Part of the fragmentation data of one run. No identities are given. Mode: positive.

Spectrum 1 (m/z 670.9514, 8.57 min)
115.081  39; 117.059  45; 117.095  100; 175.136  60; 233.178  39; 313.197  33; 331.209  30; 389.216  40; 389.252  44; 447.266  43; 505.337  45; 563.342  35; 621.385  44; 669.420  32

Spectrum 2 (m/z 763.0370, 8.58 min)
99.086  31; 103.044  34; 115.080  22; 117.096  84; 157.126  47; 175.137  100; 186.128  43; 233.177  51; 389.254  26; 505.335  37; 521.296  24; 637.376  23; 695.418  27; 753.458  31

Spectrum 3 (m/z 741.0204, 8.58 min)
99.085  25; 103.043  20; 115.079  21; 117.096  100; 157.108  25; 157.127  30; 175.137  61; 186.129  25; 233.178  48; 389.253  24; 447.295  25; 505.336  21; 651.390  22; 709.438  20

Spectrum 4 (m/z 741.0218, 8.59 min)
87.049  22; 99.086  40; 103.045  21; 117.096  100; 157.125  38; 175.136  85; 186.128  30; 233.179  43; 389.253  38; 447.298  38; 505.334  25; 593.352  25; 651.392  21; 709.432  26

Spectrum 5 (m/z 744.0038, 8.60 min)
87.049  33; 103.044  44; 115.080  34; 117.096  100; 175.136  79; 186.128  47; 233.177  39; 331.210  37; 389.252  37; 447.296  50; 477.272  33; 505.336  41; 593.350  36; 709.431  37

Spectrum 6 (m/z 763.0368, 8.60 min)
99.086  25; 103.044  31; 117.096  100; 157.109  24; 157.127  32; 175.137  71; 186.127  31; 233.179  50; 389.251  23; 463.255  24; 637.388  24; 695.417  25; 753.463  23; 759.511  39

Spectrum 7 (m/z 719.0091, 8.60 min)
87.050  27; 103.043  27; 108.091  28; 115.081  35; 117.096  100; 137.111  30; 157.108  36; 157.127  35; 175.138  74; 233.179  40; 433.245  27; 447.293  39; 549.331  27; 665.410  29

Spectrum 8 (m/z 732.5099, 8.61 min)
87.049  22; 99.085  30; 103.045  28; 108.090  46; 115.080  50; 117.096  100; 157.126  38; 175.138  79; 233.179  52; 306.284  53; 419.227  25; 651.394  24; 709.438  24; 729.472  30

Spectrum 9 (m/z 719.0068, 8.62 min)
87.049  28; 99.086  24; 103.044  32; 117.096  100; 157.109  25; 157.127  47; 175.138  64; 186.128  26; 233.178  42; 447.298  23; 491.281  25; 505.332  27; 607.368  26; 665.415  23

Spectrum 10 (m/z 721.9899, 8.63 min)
103.045  29; 115.081  26; 117.096  100; 157.126  34; 175.137  70; 186.126  31; 375.204  28; 389.253  43; 433.242  35; 447.296  40; 491.289  35; 549.327  44; 607.368  46; 665.411  40

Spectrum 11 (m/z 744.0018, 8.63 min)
99.086  39; 115.081  42; 117.096  100; 157.108  39; 157.126  39; 175.136  90; 186.127  51; 233.180  47; 389.253  50; 419.226  40; 447.294  70; 505.336  51; 621.421  39; 709.439  35

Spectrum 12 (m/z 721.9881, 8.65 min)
103.044  34; 117.095  100; 175.138  70; 186.128  35; 233.180  44; 375.198  45; 389.255  37; 433.240  40; 447.293  41; 491.283  37; 505.337  36; 549.327  41; 607.368  56; 665.406  35

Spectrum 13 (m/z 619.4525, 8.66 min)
87.050  57; 99.087  47; 115.080  55; 117.097  100; 133.088  36; 157.128  47; 175.136  94; 233.179  44; 389.253  40; 447.295  48; 505.338  40; 539.302  35; 540.001  37; 597.347  31

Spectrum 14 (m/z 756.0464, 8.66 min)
87.050  26; 99.085  25; 115.080  29; 117.095  100; 133.092  28; 157.126  41; 175.137  93; 186.128  26; 233.177  49; 389.249  28; 447.296  32; 623.403  31; 681.439  29; 739.483  34

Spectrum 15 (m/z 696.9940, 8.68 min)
99.085  27; 117.096  100; 133.091  33; 157.127  30; 175.138  57; 233.177  50; 389.218  31; 389.251  31; 447.260  26; 447.295  29; 505.306  29; 563.342  22; 621.388  23; 670.464  23

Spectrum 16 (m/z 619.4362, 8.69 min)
99.085  32; 115.078  35; 117.095  100; 133.090  65; 157.127  26; 175.137  44; 233.180  41; 313.199  33; 389.254  43; 447.291  56; 481.266  37; 505.333  43; 513.321  27; 597.343  34

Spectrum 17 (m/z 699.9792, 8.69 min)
117.059  37; 117.096  100; 157.107  28; 175.138  79; 186.126  32; 233.180  45; 313.202  32; 389.256  51; 447.262  52; 447.293  65; 505.301  59; 563.342  54; 621.390  44; 679.426  45

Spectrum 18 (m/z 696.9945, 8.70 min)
87.049  29; 99.085  49; 117.060  33; 117.096  100; 157.107  30; 157.127  42; 175.137  81; 233.178  45; 389.216  42; 389.256  34; 447.258  36; 447.293  29; 505.303  29; 621.391  30

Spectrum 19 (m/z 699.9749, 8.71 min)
117.061  46; 117.097  100; 157.110  54; 175.138  88; 186.129  62; 233.179  68; 389.214  44; 389.254  58; 447.262  61; 447.294  67; 505.303  70; 563.344  81; 621.393  54; 679.426  47

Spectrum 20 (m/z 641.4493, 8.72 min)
99.087  19; 115.081  34; 117.096  100; 133.090  20; 157.109  19; 175.137  59; 233.185  22; 313.203  17; 331.218  19; 389.253  55; 447.294  54; 505.334  35; 563.376  36; 621.429  21

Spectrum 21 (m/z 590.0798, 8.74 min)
115.081  39; 117.097  77; 133.090  40; 175.137  59; 313.204  46; 331.212  41; 371.243  45; 389.254  79; 393.213  59; 447.294  100; 451.253  42; 505.335  94; 563.370  45; 567.335  48

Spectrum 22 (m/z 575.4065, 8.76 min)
89.064  39; 99.088  38; 117.096  99; 133.093  38; 175.137  67; 313.199  40; 349.194  40; 389.254  66; 407.229  34; 429.285  33; 447.291  100; 476.298  38; 505.336  65; 563.376  58

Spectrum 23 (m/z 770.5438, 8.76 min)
99.086  29; 103.043  34; 115.081  37; 117.096  100; 157.125  43; 175.137  76; 186.129  29; 233.177  43; 389.250  36; 505.336  28; 535.307  31; 593.356  29; 651.395  30; 767.480  34

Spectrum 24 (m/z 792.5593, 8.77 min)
99.085  38; 115.080  31; 117.096  100; 157.126  39; 175.137  79; 186.130  26; 233.177  51; 389.251  32; 447.295  45; 505.335  34; 579.338  30; 637.380  34; 695.417  33; 753.459  25

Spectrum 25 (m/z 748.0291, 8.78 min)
99.086  24; 103.045  25; 115.080  29; 117.096  100; 157.127  38; 175.138  70; 233.179  31; 389.254  33; 433.243  27; 447.293  24; 744.849  66; 745.181  63; 745.516  67; 745.850  24

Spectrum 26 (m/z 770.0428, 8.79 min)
87.050  23; 99.085  40; 103.045  27; 117.096  100; 157.109  22; 157.125  30; 175.137  80; 186.129  29; 233.177  37; 389.253  42; 447.297  35; 535.311  31; 593.351  28; 709.437  27

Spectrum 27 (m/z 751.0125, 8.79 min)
103.044  46; 117.096  100; 157.109  43; 175.137  69; 186.129  48; 233.179  40; 389.255  74; 433.240  50; 447.296  68; 491.286  54; 505.338  44; 665.413  42; 723.450  53; 747.819  63

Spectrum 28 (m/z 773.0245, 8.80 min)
99.085  58; 117.096  100; 157.126  56; 175.136  88; 233.179  47; 389.254  77; 419.225  46; 447.292  57; 477.269  47; 505.337  50; 535.312  45; 651.394  65; 709.437  47; 767.474  49

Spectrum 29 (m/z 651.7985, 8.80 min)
87.050  32; 89.066  28; 99.086  48; 115.079  38; 117.095  100; 133.089  43; 157.127  43; 175.137  64; 233.179  35; 648.426  29; 648.935  30; 649.417  61; 649.750  29; 650.095  31

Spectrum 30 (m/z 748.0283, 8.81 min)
99.085  30; 117.096  100; 157.126  34; 175.138  98; 233.179  42; 389.257  32; 447.293  37; 491.286  35; 607.369  30; 665.404  30; 744.846  92; 745.182  73; 745.516  70; 745.844  41

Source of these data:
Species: Mus musculus
Acquired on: impact
Time: day 10 post-infection
Method: LC-MS C18 positive ESI, maXis Impact
Health: healthy
Infection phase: post
Treatment: uninfected control
Extract: 50% methanol
Latitude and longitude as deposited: 32.84 N, 117.26 W
Material: feces
Repository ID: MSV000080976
